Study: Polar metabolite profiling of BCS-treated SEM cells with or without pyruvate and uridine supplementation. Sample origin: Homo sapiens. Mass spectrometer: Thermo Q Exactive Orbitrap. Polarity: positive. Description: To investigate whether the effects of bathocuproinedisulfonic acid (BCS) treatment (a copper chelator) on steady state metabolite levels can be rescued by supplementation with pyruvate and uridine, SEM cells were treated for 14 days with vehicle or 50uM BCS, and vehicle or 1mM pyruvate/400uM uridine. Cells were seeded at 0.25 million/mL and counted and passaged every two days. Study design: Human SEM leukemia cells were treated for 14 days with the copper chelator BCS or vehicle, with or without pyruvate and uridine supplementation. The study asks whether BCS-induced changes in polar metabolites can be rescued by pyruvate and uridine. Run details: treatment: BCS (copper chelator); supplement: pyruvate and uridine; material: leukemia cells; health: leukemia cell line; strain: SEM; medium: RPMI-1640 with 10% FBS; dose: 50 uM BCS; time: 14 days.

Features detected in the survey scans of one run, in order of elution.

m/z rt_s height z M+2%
722.503 174 4.6e4 - -
227.164 174 3.8e4 - -
296.097 176 2.6e5 - -
213.087 176 1.5e5 - -
86.060 176 1.2e5 - -
206.066 176 1.1e5 - -
524.079 176 7.4e4 - -
515.410 176 7.1e4 - -
276.194 176 7.0e4 - -
537.019 176 5.9e4 - -
257.076 176 5.8e4 - -
89.079 176 5.7e4 - -
157.097 176 5.7e4 - -
207.137 176 4.9e4 - -
167.033 176 4.7e4 - -
265.070 177 2.3e5 - -
157.169 177 2.2e5 - -
197.044 177 1.6e5 - -
132.065 177 9.5e4 - -
412.036 177 7.4e4 - -
96.044 177 6.6e4 - -
531.407 177 4.7e4 - -
166.091 177 4.6e4 - -
149.071 179 5.4e5 1 -
208.154 179 2.7e5 - -
190.097 179 2.4e5 - -
72.044 179 7.2e4 - -
174.076 179 6.9e4 - -
199.107 179 6.3e4 - -
99.055 179 5.8e4 - -
347.079 179 5.7e4 - -
168.065 179 5.5e4 - -
356.278 179 3.9e4 - -
202.180 180 2.9e5 - -
118.050 180 2.6e5 - -
74.060 180 2.5e5 - -
137.071 180 2.5e5 - -
128.051 180 2.2e5 - -
113.071 180 1.8e5 - -
278.073 180 9.8e4 - -
